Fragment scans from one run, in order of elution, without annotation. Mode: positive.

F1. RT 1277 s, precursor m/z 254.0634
92.0502 148
93.0569 137
94.0616 40
99.0558 149
107.0624 61
108.0444 999
109.0460 89
131.0627 51
132.0726 40
144.0743 47
145.0725 58
146.0715 139
147.0770 165
156.0109 268
157.0136 82
160.0847 100
161.0883 56
176.0292 53

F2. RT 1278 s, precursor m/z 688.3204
104.0533 195
120.0818 203
129.0999 157
136.0748 140
159.0927 999
160.0972 229
203.0936 148
240.0971 271
290.1335 157
295.1405 144
301.1522 394
318.1285 157
318.1791 271
319.1827 140
343.1425 292
371.1396 351
400.1679 131
557.2132 470

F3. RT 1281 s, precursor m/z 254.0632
91.9621 82
92.0497 273
95.0844 67
96.9585 85
99.0537 118
106.0009 73
108.0437 999
109.0486 167
110.0759 82
134.9431 79
146.0712 167
147.0775 185
156.0114 364
157.0119 76
160.0888 173
177.9218 67
182.0989 70
186.0126 103

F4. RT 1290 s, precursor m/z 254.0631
68.9953 52
92.0487 148
92.9236 54
93.0561 179
99.0572 135
107.0599 60
108.0442 999
109.0474 79
110.0531 46
146.0676 127
147.0777 65
153.9557 50
156.0116 334
157.0971 58
159.9230 58
160.0882 183
176.0245 48
241.1832 79

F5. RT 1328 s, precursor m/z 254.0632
92.0508 222
93.0573 81
100.0565 68
105.0636 65
107.0586 92
108.0442 999
109.0501 94
113.9454 76
132.0717 99
146.0711 89
147.0798 110
147.1018 63
156.0104 261
160.0859 141
172.0285 63
208.9868 60
226.1628 63
251.0387 65

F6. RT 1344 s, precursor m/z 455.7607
120.0806 277
169.1340 291
171.1508 88
186.1157 85
211.1420 92
229.1171 96
229.1535 999
231.1096 269
259.1052 162
316.1280 236
316.1658 100
316.9688 85
320.1447 85
325.1865 140
328.7319 85
373.1518 114
374.1552 136
424.2432 125

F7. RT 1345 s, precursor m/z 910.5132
158.9652 102
169.1328 786
197.1238 125
226.9525 90
229.1548 999
230.1562 133
263.1450 100
373.1499 236
425.2757 666
426.2805 202
458.2392 338
459.2415 90
486.2364 738
487.2348 246
583.2874 125
654.3640 202
682.3496 392
683.3663 225

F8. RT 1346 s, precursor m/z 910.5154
120.0784 148
169.1334 686
229.1548 999
230.1566 168
259.1068 108
373.1503 185
425.2760 891
426.2799 222
427.2815 124
458.2439 377
486.2354 939
487.2346 515
583.2805 313
584.2925 124
585.3030 101
654.3605 326
682.3523 669
683.3550 215

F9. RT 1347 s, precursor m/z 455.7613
110.0748 73
120.0816 95
169.1323 161
189.0948 73
197.1332 65
201.1378 65
211.1437 79
229.1545 999
229.2135 71
230.1550 180
231.1107 218
231.1562 71
232.1213 106
259.1094 133
261.1590 73
316.1259 161
373.1488 152
424.2502 101

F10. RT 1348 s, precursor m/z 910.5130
169.1334 715
197.1286 173
198.1309 108
229.1546 894
310.2092 182
373.1518 234
425.2727 552
426.2750 222
458.2356 176
486.2328 999
487.2388 392
583.3005 210
584.2976 173
654.3585 179
655.3699 111
682.3563 502
683.3702 191
684.3594 114

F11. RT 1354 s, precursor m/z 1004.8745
136.0740 86
191.0986 83
216.1402 121
259.1259 83
265.1151 83
267.1107 93
283.1300 999
284.1334 193
295.1107 138
343.1904 86
396.1590 110
414.1696 634
415.1792 100
430.1589 114
513.2410 124
514.2348 93
514.2470 107
644.2786 124

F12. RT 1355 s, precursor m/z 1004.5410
91.0530 82
129.1023 68
230.1144 86
283.1295 999
285.1347 75
295.1123 183
296.1151 125
344.1953 72
396.1674 125
414.1722 741
415.1740 344
416.1740 107
513.2377 430
514.2479 211
515.2510 72
589.4276 75
701.2957 165
815.0443 79

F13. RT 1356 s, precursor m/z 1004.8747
105.0534 57
136.0752 129
265.1188 67
283.1293 597
284.1323 211
285.1300 99
295.1091 109
296.1187 89
302.1213 57
396.1483 72
414.1673 999
415.1725 236
416.1710 191
430.9281 65
513.2385 224
514.2389 80
515.2506 99
701.2806 127

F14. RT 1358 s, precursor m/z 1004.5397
136.0733 423
283.1280 946
284.1310 133
295.1085 216
396.1672 80
398.1661 70
414.1670 999
415.1712 170
416.1730 97
513.2354 526
514.2493 180
515.2343 103
581.2456 77
584.2164 70
701.2998 140
857.1741 70
898.4041 80
958.7993 83

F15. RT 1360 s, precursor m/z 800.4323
217.7918 52
228.8523 54
228.9456 52
229.1537 999
230.1582 239
231.1590 76
306.1500 52
367.2210 54
373.1522 52
439.2341 52
458.2337 68
458.2607 71
486.2333 50
487.2399 50
506.1570 52
508.2073 50
682.3502 151
708.3633 54

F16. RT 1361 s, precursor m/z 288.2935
86.8993 57
88.0739 92
102.0908 121
106.0859 999
107.0894 162
110.0676 57
145.1143 51
150.9069 51
169.0918 62
179.9830 62
185.0107 51
197.1230 62
201.0278 54
214.1077 51
214.2532 67
228.0590 54
255.0836 62
270.3241 70

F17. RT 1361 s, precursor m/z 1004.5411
136.0762 278
197.1286 99
231.1076 87
265.1096 107
272.8798 95
283.1280 999
284.1315 452
294.9452 95
295.1081 107
343.1952 103
354.1796 95
394.1850 99
412.2246 91
414.1716 813
415.1630 325
513.2338 321
514.2321 190
702.2923 95

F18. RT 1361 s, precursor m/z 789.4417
46.9459 55
136.0748 45
169.1321 126
170.1379 75
229.0058 45
229.1020 51
229.1543 999
230.1581 102
345.1605 45
373.1429 87
407.2630 49
446.1152 47
458.2346 87
460.2637 47
486.2319 158
487.2320 47
650.3422 90
682.3544 64

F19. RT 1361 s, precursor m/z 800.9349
145.0927 45
193.0715 45
229.1537 999
230.1566 359
253.0776 50
260.1414 57
342.2413 81
373.1648 59
458.2380 86
459.2331 59
460.2467 45
486.2408 119
508.2096 83
537.2418 52
654.3624 48
668.3693 45
682.3428 45
705.3209 55

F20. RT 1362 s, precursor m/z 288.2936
61.0069 46
101.0053 51
106.0860 999
110.0717 39
121.0694 56
162.0038 58
171.0143 39
184.2030 56
212.0906 46
217.0999 51
244.2604 44
270.2804 102
286.2689 46

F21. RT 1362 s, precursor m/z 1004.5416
104.0510 57
111.0145 52
120.0631 52
135.8545 64
136.0729 133
193.0935 52
283.1301 600
284.1300 123
285.1316 69
295.1118 52
343.1966 86
414.1695 999
415.1716 293
416.1718 89
513.2350 241
514.2385 133
701.2875 96
809.3040 54

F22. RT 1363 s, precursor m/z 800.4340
136.0817 52
169.1331 50
198.1320 43
213.1023 43
229.1542 999
230.1591 171
231.1619 86
316.1161 48
342.2531 82
345.1420 46
373.1451 148
437.2654 50
458.2357 82
486.2273 130
508.2210 50
509.2173 50
683.3552 66
705.3555 52

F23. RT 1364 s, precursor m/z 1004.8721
136.0762 122
137.0786 118
234.1187 58
267.1115 89
283.1296 999
284.1325 94
295.1091 67
296.1212 77
394.1888 170
396.1595 62
414.1669 908
415.1735 159
416.1707 98
513.2380 226
514.2357 137
515.2308 60
582.2352 77
701.2839 58

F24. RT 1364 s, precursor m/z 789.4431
129.0639 108
147.1089 112
153.8298 112
169.0583 100
182.0802 92
200.0931 88
226.9512 120
229.1552 999
230.1629 152
231.1568 92
248.1242 88
311.1273 96
373.1446 160
486.2312 173
682.3585 92
683.3654 213
713.7128 128
726.4099 92

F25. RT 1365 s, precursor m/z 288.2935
59.9279 48
88.0779 91
102.0887 66
106.0860 999
107.0885 101
108.0909 68
109.0625 42
109.1020 56
110.0718 40
111.0439 42
114.9514 44
121.0149 44
186.9250 42
211.0815 42
231.1168 46
244.2589 44
270.2774 99
288.2900 467

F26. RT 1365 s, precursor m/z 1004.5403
101.0653 60
136.0738 176
269.1064 63
283.0858 66
283.1277 589
284.1296 99
295.1076 206
296.1109 84
343.1967 75
394.1769 129
396.1601 132
414.1678 999
415.1691 215
513.2301 239
514.2350 159
701.2888 141
702.2936 138
703.2931 66

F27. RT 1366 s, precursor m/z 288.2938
64.9814 31
88.0765 40
90.0768 38
101.0633 35
102.0908 130
103.0941 31
104.9841 35
106.0860 999
107.0879 81
112.1297 41
160.0185 31
160.1066 38
161.0034 33
241.2480 38
242.2434 36
260.8924 45
270.2771 53
272.8635 36

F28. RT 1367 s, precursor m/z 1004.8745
123.0464 85
136.0742 139
226.9505 116
279.1922 116
283.1294 999
284.1281 212
285.1263 93
295.1140 89
296.1177 96
343.1915 135
396.1557 228
414.1691 856
415.1718 289
416.1766 228
513.2397 390
514.2347 181
582.2240 116
702.2954 96

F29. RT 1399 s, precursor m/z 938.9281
101.0613 42
183.1550 42
191.0767 50
211.1482 96
212.1487 40
216.9214 42
217.1265 42
231.1694 129
295.1674 42
310.2120 123
313.1787 40
344.2576 50
347.2360 42
441.3065 999
442.3108 295
443.3127 74
456.4799 54
656.4167 44

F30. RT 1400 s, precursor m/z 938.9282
132.1017 36
174.0844 34
211.1450 36
216.9157 33
231.1697 219
232.1725 33
255.1443 33
282.2102 39
310.2097 113
311.2169 33
441.3079 999
442.3092 236
442.3820 33
443.3105 45
540.3749 45
698.2725 46
825.7849 38

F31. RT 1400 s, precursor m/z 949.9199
161.0918 43
231.1714 349
232.1727 82
268.1615 57
310.2093 62
311.2004 50
358.1534 43
441.3061 999
442.3100 276
443.3154 114
445.3518 62
463.2745 73
464.3038 43
466.2766 57
584.2217 50
655.3927 100
882.3044 46
949.9188 50

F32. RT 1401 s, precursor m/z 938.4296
183.1472 58
183.8390 35
186.1680 35
211.1433 33
231.1686 231
282.2201 43
310.2109 102
328.2249 40
441.3071 999
441.4372 42
442.3081 386
443.3147 127
454.1864 43
524.4075 35
583.2308 62
797.3191 60
798.3412 45
799.3245 37

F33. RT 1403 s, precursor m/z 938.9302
183.1484 40
211.1442 38
231.1689 217
282.2149 34
310.2099 103
311.2051 42
441.3059 999
442.3123 422
443.3144 69
584.2527 35

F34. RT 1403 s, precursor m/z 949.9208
199.0763 42
211.1431 102
226.9514 75
230.9746 46
231.1688 218
232.1722 53
233.1735 38
286.9523 37
310.2117 84
311.1986 68
441.3055 999
442.3109 335
443.3102 71
540.3816 55
583.2431 75
655.3828 48
797.3365 46
941.4377 40

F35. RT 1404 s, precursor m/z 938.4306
183.1564 39
211.1445 33
213.1597 36
231.1691 173
232.1701 30
310.2105 63
441.3074 999
442.3080 184
443.3144 54
454.1915 33

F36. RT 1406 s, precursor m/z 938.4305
211.1400 51
231.1684 181
282.2186 39
310.2105 149
312.2094 34
441.3066 999
442.3130 253
443.3135 51
444.3136 40
583.2462 45

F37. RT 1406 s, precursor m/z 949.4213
154.8177 33
164.9781 41
183.1441 31
211.1461 55
231.1706 200
232.1714 91
282.2099 35
310.2109 47
311.2163 58
313.2173 33
367.9568 46
441.3065 999
442.3086 329
443.3160 101
444.3198 41
540.3668 54
655.2148 38
859.4222 33

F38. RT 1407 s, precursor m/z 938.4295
183.1489 32
211.1436 98
230.1172 32
231.1707 149
232.1698 119
233.1947 34
282.2128 32
310.2105 53
311.2124 55
311.2709 39
425.3167 45
429.2578 31
434.2896 31
441.3073 999
442.3108 457
443.3096 87
797.3314 50
797.4252 34

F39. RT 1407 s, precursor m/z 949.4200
183.1521 45
211.1362 47
231.1704 195
310.2131 105
311.1938 56
311.2183 54
312.2714 47
357.1678 58
374.8880 43
410.8210 49
441.3060 999
441.4828 56
442.3092 437
443.3129 54
463.3156 47
605.2333 47
769.3416 47
884.3713 52

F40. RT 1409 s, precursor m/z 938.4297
211.1489 32
231.1688 179
232.1707 50
310.2135 112
441.3047 999
442.3114 254
443.3134 61
454.1994 34
584.2357 42
797.3124 46

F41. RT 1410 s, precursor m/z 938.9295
149.9853 53
177.0823 44
181.0650 44
183.1497 53
211.1415 99
211.1682 60
228.1313 60
231.1706 139
282.2202 44
310.2114 115
441.1116 49
441.3076 999
442.3134 196
443.3107 71
540.3621 42
583.2464 64
584.2217 62
797.3274 84

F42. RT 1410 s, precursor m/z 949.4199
100.9854 72
183.1497 69
211.1482 57
212.1546 117
231.1701 57
288.2743 60
310.2085 79
311.2103 69
351.1818 72
402.8495 82
441.3079 999
442.3086 217
454.1892 63
540.3845 44

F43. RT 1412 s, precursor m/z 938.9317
211.1401 78
217.1295 95
226.9561 72
231.1674 174
233.1767 75
270.9654 65
282.2188 75
310.2148 126
310.2689 78
311.2047 65
360.1050 65
424.3091 109
427.3861 89
441.3081 999
442.3072 310
491.1211 65
575.3080 65
887.2955 72

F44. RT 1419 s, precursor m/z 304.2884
88.0768 56
104.0707 109
118.0869 543
122.0811 328
123.0840 109
140.0627 67
142.9361 61
147.0778 59
149.1295 59
196.9503 69
208.9545 72
241.2313 69
256.2635 999
257.2659 290
268.2611 64
269.2631 59
286.2835 99
304.2850 168

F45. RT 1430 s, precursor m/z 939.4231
183.1550 45
191.0190 54
213.1620 49
231.1674 252
232.1668 97
244.1316 49
310.2108 236
441.3040 999
441.4122 54
442.3105 349
443.3155 49
455.1801 59
540.3695 45
584.2167 45
699.2392 90
774.8668 54
798.3189 54
873.8793 52

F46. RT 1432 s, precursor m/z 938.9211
112.0540 50
132.1015 104
142.1717 50
211.1442 96
231.1699 210
232.1685 64
240.8376 62
244.9494 46
310.2113 200
409.1793 46
441.3058 999
442.3096 356
443.3006 86
444.3035 42
455.1768 66
540.3845 44
584.2196 64
934.7892 48

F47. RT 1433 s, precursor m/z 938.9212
132.1091 42
211.1429 50
226.9561 40
231.1677 321
232.1780 59
310.2133 113
311.2143 52
329.2264 47
334.1253 35
339.0494 36
358.1950 36
426.0927 35
441.3065 999
441.4000 36
442.3091 309
443.3127 120
584.2349 83
798.3057 54

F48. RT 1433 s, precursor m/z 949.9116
132.0970 40
183.1471 42
211.1438 145
231.1716 210
232.1771 60
233.1678 48
290.7473 50
310.2137 103
344.2678 42
441.3066 999
442.3122 220
443.3135 64
463.2923 50
475.9515 52
540.3736 46
584.2280 38
655.3786 38
699.2397 70

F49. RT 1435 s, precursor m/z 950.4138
132.1038 67
211.1438 81
231.1678 257
232.1736 88
310.2117 194
311.2095 76
336.8456 55
385.0733 46
423.3107 46
441.3067 999
442.3105 345
443.3040 113
444.3294 46
463.2935 67
540.3640 67
700.3232 46
798.2944 49
938.1297 62

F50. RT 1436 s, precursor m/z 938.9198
183.1578 35
226.9438 34
231.1742 215
232.1711 62
234.1859 35
310.2119 144
311.2187 80
388.2203 43
423.8058 34
441.2079 34
441.3068 999
442.3101 140
443.3147 74
455.1826 71
540.3723 53
584.2104 46
585.2123 49
798.3255 78

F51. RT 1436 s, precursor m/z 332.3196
85.9034 54
88.0747 79
102.0906 236
108.0889 47
154.1197 54
166.1321 52
196.8750 54
210.1526 52
226.2521 52
244.2623 79
249.1462 66
270.2787 999
271.2802 229
288.2913 84
314.3024 118
315.3078 49
330.3023 49
332.3169 249

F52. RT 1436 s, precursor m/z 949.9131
211.1433 59
231.1718 187
232.1733 54
233.1769 54
245.1113 49
251.0862 64
310.2119 93
310.2656 96
311.2114 49
344.2688 52
441.3070 999
441.3942 47
442.3083 347
443.3170 125
463.2919 76
477.1676 39
798.3401 52
891.7314 52

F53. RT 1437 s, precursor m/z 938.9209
120.0785 39
132.1038 36
213.1578 32
231.1701 210
232.1716 66
282.2303 53
310.2128 76
311.2224 58
415.1407 39
421.4269 40
422.6768 40
440.4439 45
441.3063 999
441.4584 32
442.3097 418
443.3104 50
584.2278 62
784.4656 44

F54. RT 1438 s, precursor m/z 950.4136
134.1016 47
185.1651 47
211.1436 81
231.1694 353
232.1739 83
258.9023 47
310.2184 132
311.2153 51
360.1052 47
432.4733 61
440.0810 51
441.0450 56
441.1786 49
441.3051 999
442.3120 330
541.3517 71
798.3197 81
873.8270 59

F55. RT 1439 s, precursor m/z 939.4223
183.1435 44
191.1016 46
211.1422 71
231.1681 247
232.1748 115
234.1737 37
282.2276 37
294.9353 37
310.2115 126
320.2055 40
328.2422 42
345.2496 42
358.1558 37
441.3070 999
442.3077 152
443.3128 84
524.2986 48
770.3357 42

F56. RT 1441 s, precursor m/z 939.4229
116.0905 85
198.1295 67
200.9520 58
204.0784 61
211.1477 79
226.9576 51
231.1704 103
232.1731 136
245.1860 58
310.2151 130
327.1195 58
360.1204 73
363.0919 58
441.3055 999
442.3097 327
443.3228 127
584.2060 45
587.2148 64

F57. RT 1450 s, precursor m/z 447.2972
158.9616 121
161.1297 83
225.0936 104
299.3151 87
301.1340 79
311.2960 79
313.2036 83
358.0181 83
375.0734 112
415.0111 92
435.9575 87
445.1086 83
447.2930 999

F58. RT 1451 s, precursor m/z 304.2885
88.0763 58
98.9025 46
110.1073 32
116.0703 75
117.0727 38
118.0848 221
119.0892 63
120.0523 32
122.0820 91
153.0492 35
164.0704 34
194.9416 58
196.0110 35
224.2348 56
256.2635 999
257.2663 153
287.2729 50
304.2868 99

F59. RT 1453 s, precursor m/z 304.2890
100.0760 90
102.0549 99
110.0739 99
116.0697 292
118.0863 173
119.0936 177
123.0861 86
158.9716 86
166.9518 119
168.9705 95
169.9929 103
171.0132 99
179.9165 95
224.2367 99
225.2875 99
256.2640 999
257.2662 156
286.2811 132

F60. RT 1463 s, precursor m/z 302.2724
93.0905 90
98.0644 94
98.0944 86
100.0745 79
102.0535 359
116.0714 999
117.0728 146
139.0973 90
154.1624 165
166.9479 86
178.9418 101
224.2358 150
240.9920 82
241.2191 131
256.2666 236
277.0042 90
286.2694 82
302.2697 153

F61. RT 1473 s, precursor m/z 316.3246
88.0803 80
101.0774 67
102.0899 118
106.0864 999
108.0916 143
110.0719 70
145.9995 73
148.9838 83
149.0624 86
160.0740 80
192.9778 67
218.8644 70
227.1194 115
241.0938 73
246.1426 67
256.2634 111
298.3173 146
316.3202 623

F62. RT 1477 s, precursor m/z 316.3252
88.0728 48
102.0922 168
104.0688 53
106.0860 999
107.0884 135
110.0739 67
140.0719 48
149.0565 83
180.8937 53
183.0903 51
189.0620 51
199.0875 62
204.0610 57
238.2553 55
269.2650 119
270.2770 60
272.2923 53
298.3166 60

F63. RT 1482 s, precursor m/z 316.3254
88.0786 68
100.8855 36
102.0918 48
105.0329 36
106.0399 40
106.0862 999
107.0887 105
135.1210 36
137.0972 37
139.0713 37
156.0620 37
183.0661 39
249.0925 37
254.2746 39
269.2661 37
272.2946 53
298.3089 50
314.3033 47

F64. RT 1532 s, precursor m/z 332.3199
46.9664 82
88.0785 119
94.9896 86
104.0695 66
116.0648 66
118.0856 250
119.0862 99
120.0916 73
122.0813 534
127.0370 89
130.0620 73
150.0487 66
203.1053 66
242.8721 82
246.9011 63
254.2844 79
284.2942 999
285.3014 270

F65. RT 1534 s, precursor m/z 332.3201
104.0715 120
106.0871 48
107.0826 41
112.1129 41
118.0856 330
120.0720 45
122.0817 273
123.0848 68
206.9341 41
241.2174 45
247.1699 48
254.2781 84
269.2460 45
270.2804 75
284.2949 999
285.2972 382
312.3352 41
314.2971 74

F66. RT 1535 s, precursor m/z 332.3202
78.9643 36
102.0511 37
105.0391 34
106.0920 41
114.0940 36
118.0855 249
122.0813 200
123.0839 70
143.0097 34
188.1693 40
218.8702 38
223.0579 34
235.1482 34
269.2534 52
284.2944 999
285.2991 170
286.2794 46
314.3062 67

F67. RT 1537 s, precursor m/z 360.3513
102.0893 68
103.0959 63
107.0865 63
126.9047 50
160.9732 55
175.1010 52
189.0129 63
189.0786 58
189.7791 65
250.8372 52
252.1867 52
254.2821 50
272.2880 58
298.3098 999
299.3110 282
337.1519 71
342.3377 131
360.3474 591

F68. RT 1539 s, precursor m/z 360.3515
88.0710 38
102.0934 96
103.0930 49
120.0785 41
125.0015 39
132.1027 45
136.0703 51
150.1071 39
188.9692 41
210.0920 39
252.9957 47
254.2771 96
255.2935 43
298.3088 999
299.3135 154
300.3159 101
342.3339 186
344.3340 43

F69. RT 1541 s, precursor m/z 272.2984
149.1319 126
165.9424 126
168.0749 119
182.9856 119
192.9778 132
203.0372 132
228.2725 126
238.1638 138
254.2832 999
255.2889 597
270.2786 119

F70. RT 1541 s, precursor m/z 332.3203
118.0856 165
122.0796 127
252.2653 34
270.2802 30
284.2940 999
285.2968 189
314.3027 62

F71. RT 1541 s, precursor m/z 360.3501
102.0939 90
127.0974 66
132.1003 229
140.9582 69
146.0452 76
155.0777 87
169.0661 66
186.9740 69
239.0668 80
255.2935 73
278.1237 76
281.1457 80
283.2766 66
298.3116 999
299.3156 229
300.3130 97
342.3438 236
360.3459 316

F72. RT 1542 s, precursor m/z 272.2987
122.1088 84
122.8569 56
126.9675 53
127.0303 59
128.1441 53
134.9756 53
157.0075 59
185.2084 59
212.1662 68
254.2823 644
255.2843 87
272.2949 999

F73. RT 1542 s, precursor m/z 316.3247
100.0745 44
101.0794 104
102.0910 85
106.0863 196
107.0881 43
110.0719 39
142.8339 39
152.0695 46
180.8939 39
196.1698 43
254.2858 67
271.2816 46
272.2944 82
296.2912 61
297.2823 41
298.3090 450
299.3153 109
316.3203 999

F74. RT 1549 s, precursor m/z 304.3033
91.0542 761
92.0575 77
93.0598 67
125.0971 64
145.0952 64
149.0954 64
152.0792 84
196.0027 64
207.1142 64
212.2358 999
213.2399 241
239.0605 80
254.2742 74
257.2572 67
260.1223 80
284.2991 54
304.3010 148

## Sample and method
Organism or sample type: Homo sapiens
Acquired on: maXis
Method: maXis instrument, HPLC
Material: sputum
Clinical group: cystic fibrosis
Dataset: CF sputum HPLC CF v non-CF maxis
Repository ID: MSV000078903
